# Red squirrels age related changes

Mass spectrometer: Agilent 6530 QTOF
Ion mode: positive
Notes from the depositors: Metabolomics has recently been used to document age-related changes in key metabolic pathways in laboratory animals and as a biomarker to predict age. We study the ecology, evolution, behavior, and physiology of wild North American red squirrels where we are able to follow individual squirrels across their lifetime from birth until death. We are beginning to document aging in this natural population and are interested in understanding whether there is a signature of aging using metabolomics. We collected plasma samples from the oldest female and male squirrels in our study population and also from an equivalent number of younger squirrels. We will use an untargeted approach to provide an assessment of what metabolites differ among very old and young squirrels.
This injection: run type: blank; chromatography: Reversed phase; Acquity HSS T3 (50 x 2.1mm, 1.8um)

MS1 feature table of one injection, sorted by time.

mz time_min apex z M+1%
547.188 20.35 6.9e3 1 29
593.192 20.35 4.4e3 1 29
287.201 20.35 3.2e3 - -
307.188 20.37 9.7e3 1 19
167.014 20.37 5.9e3 - -
337.236 20.40 1.5e4 1 15
221.154 20.40 5.8e3 1 19
587.284 20.40 4.6e3 1 35
297.235 20.40 3.1e3 - -
352.226 20.41 1.8e4 1 24
223.134 20.41 9.2e3 1 21
181.569 20.41 4.3e3 2 24
391.247 20.41 4.2e3 1 33
186.984 20.41 3.5e3 - -
319.199 20.41 3.1e3 1 25
143.961 20.42 8.7e3 - -
266.207 20.42 5.9e3 - -
244.227 20.44 5.2e3 - -
243.136 20.45 4.9e3 - -
142.969 20.45 3.4e3 - -
422.327 20.46 1.2e4 1 36
140.993 20.46 3.3e3 - -
389.232 20.47 3.2e3 - -
337.326 20.49 1.6e4 1 21
143.969 20.49 8.9e3 - -
185.010 20.49 7.2e3 - -
291.263 20.49 5.5e3 - -
99.963 20.49 3.1e3 - -
413.394 20.50 5.0e3 - -
494.454 20.50 4.4e3 1 43
244.687 20.50 4.0e3 2 41
862.940 20.50 3.7e3 1 55
900.017 20.51 1.4e4 1 54
450.467 20.51 1.4e4 1 32
922.402 20.51 7.9e3 1 30
504.414 20.51 6.7e3 - -
469.450 20.51 4.8e3 2 53
159.012 20.52 8.9e3 - -
142.975 20.52 3.2e3 - -
158.998 20.56 9.8e3 - -
383.221 20.56 7.1e3 1 26
332.331 20.56 4.0e3 - -
446.328 20.56 3.1e3 - -
172.976 20.57 7.4e3 - -
378.264 20.57 3.4e3 - -
140.994 20.57 3.3e3 - -
560.336 20.59 5.8e3 1 31
373.274 20.61 2.2e4 1 29
431.278 20.61 1.6e4 - -
355.263 20.61 1.1e4 - -
356.265 20.61 9.5e3 1 27
182.985 20.61 7.4e3 - -
426.322 20.61 5.0e3 - -
224.126 20.61 4.6e3 2 25
273.147 20.62 7.4e3 1 19
163.075 20.62 5.1e3 1 17
505.278 20.64 1.5e4 1 31
271.242 20.65 8.0e3 1 23
97.969 20.65 5.5e3 - -
465.284 20.65 3.1e3 1 43
582.251 20.67 7.7e3 - -
110.009 20.68 4.1e3 - -
237.153 20.68 3.7e3 1 17
140.994 20.69 3.5e3 - -
398.327 20.70 1.7e4 1 28
375.288 20.70 5.0e3 1 32
333.215 20.70 4.2e3 1 27
415.285 20.71 6.5e3 - -
167.013 20.71 6.5e3 - -
373.240 20.71 5.9e3 - -
355.230 20.71 5.2e3 - -
282.280 20.72 6.2e3 - -
128.987 20.72 5.5e3 - -
289.157 20.73 7.7e3 1 14
267.178 20.74 3.3e3 - -
116.986 20.75 5.3e3 - -
142.968 20.75 3.6e3 - -
126.980 20.77 7.8e3 - -
376.625 20.77 6.3e3 2 48
333.206 20.77 5.3e3 1 24
583.255 20.79 5.2e3 1 38
279.161 20.81 2.2e4 1 16
57.071 20.81 3.5e3 - -
579.293 20.81 3.2e3 - -
249.183 20.82 3.8e3 - -
591.315 20.82 4.9e3 1 40
560.335 20.84 3.6e3 1 32
289.156 20.87 2.0e4 1 15
267.174 20.87 1.2e4 1 14
235.633 20.87 3.3e3 - -
494.285 20.87 3.2e3 - -
339.251 20.88 1.4e4 1 21
313.145 20.88 1.2e4 1 23
244.638 20.88 1.2e4 2 29
414.301 20.88 8.8e3 - -
488.271 20.88 8.0e3 1 32
921.617 20.88 4.9e3 1 63
504.243 20.88 4.0e3 - -
91.055 20.88 4.0e3 - -
309.207 20.88 3.6e3 1 26
281.242 20.88 3.3e3 - -
331.193 20.88 3.3e3 - -
415.293 20.88 3.3e3 - -
386.235 20.89 3.6e3 - -
142.969 20.91 3.3e3 - -
351.219 20.92 5.1e3 - -
365.212 20.96 7.7e3 1 27
373.237 20.97 2.0e4 1 23
205.086 20.97 1.5e4 1 12
149.023 20.97 1.2e4 - -
579.294 20.97 7.9e3 1 30
415.319 20.97 7.2e3 - -
416.317 20.97 5.1e3 - -
455.315 20.97 9.1e3 1 33
140.994 20.97 3.4e3 - -
332.264 20.98 6.6e3 - -
330.337 20.98 5.2e3 1 23
562.351 21.00 3.7e3 1 35
253.181 21.01 3.1e3 - -
265.180 21.02 5.6e3 1 21
389.232 21.02 5.6e3 - -
351.220 21.05 3.9e3 - -
140.994 21.07 3.2e3 - -
365.213 21.07 6.3e3 1 26
397.238 21.08 6.4e3 1 31
400.225 21.10 3.1e3 - -
317.210 21.11 1.2e4 1 25
261.148 21.11 4.2e3 1 21
302.306 21.12 1.2e4 1 21
277.216 21.12 6.9e3 1 21
980.147 21.12 4.9e3 - -
980.036 21.12 6.4e3 - -
980.273 21.12 3.6e3 - -
359.224 21.12 3.4e3 1 40
393.264 21.14 6.3e3 1 26
437.289 21.14 3.3e3 - -
373.236 21.17 1.8e4 - -
140.991 21.17 3.1e3 - -
319.226 21.19 1.3e4 1 22
279.231 21.19 8.3e3 1 19
448.344 21.20 1.9e4 1 32
507.377 21.20 5.5e3 1 32
311.223 21.23 4.0e3 1 29
397.239 21.23 6.0e3 - -
271.227 21.23 4.1e3 1 22
253.216 21.24 9.3e3 1 19
341.212 21.24 8.3e3 1 25
301.215 21.25 3.3e3 - -
365.213 21.27 8.7e3 - -
265.179 21.28 1.1e4 1 16
337.236 21.28 5.7e3 1 28
540.366 21.28 1.1e4 1 31
562.348 21.28 7.6e3 1 35
183.175 21.28 3.2e3 - -
355.222 21.28 3.2e3 - -
358.277 21.29 1.1e4 - -
309.206 21.29 8.2e3 1 19
315.234 21.29 3.1e3 - -
299.257 21.30 4.6e3 - -
357.212 21.30 3.7e3 - -
269.210 21.31 4.8e3 - -
371.327 21.34 5.4e3 - -
413.268 21.36 1.0e4 1 31
353.234 21.36 3.7e3 - -
372.347 21.37 1.3e4 1 30
383.224 21.38 5.0e3 - -
402.355 21.41 4.9e3 - -
253.632 21.42 4.7e3 2 37
492.307 21.42 4.5e3 1 48
361.237 21.44 3.6e3 - -
474.356 21.44 3.4e3 - -
255.232 21.46 1.4e4 1 19
237.221 21.46 3.2e3 - -
269.209 21.47 2.0e4 1 16
247.226 21.48 4.0e3 1 19
297.240 21.48 3.8e3 1 28
450.358 21.48 1.4e4 1 32
331.261 21.50 3.4e3 - -
128.987 21.50 3.1e3 - -
397.238 21.51 6.2e3 1 25
421.236 21.52 9.3e3 1 25
373.243 21.52 5.4e3 1 29
289.179 21.52 5.1e3 - -
399.253 21.52 4.4e3 - -
341.210 21.53 1.2e4 1 24
323.223 21.53 3.3e3 1 21
301.217 21.53 9.6e3 - -
335.221 21.54 8.8e3 1 25
398.362 21.54 6.2e3 1 41
167.013 21.55 4.6e3 - -
253.215 21.57 4.8e3 - -
207.174 21.57 3.3e3 - -
623.343 21.58 1.5e4 1 34
349.235 21.58 1.3e4 1 21
645.325 21.58 9.5e3 1 40
313.235 21.58 6.5e3 - -
405.263 21.58 5.3e3 - -
335.211 21.58 1.1e4 - -
531.221 21.58 9.1e3 1 35
347.221 21.58 8.0e3 1 24
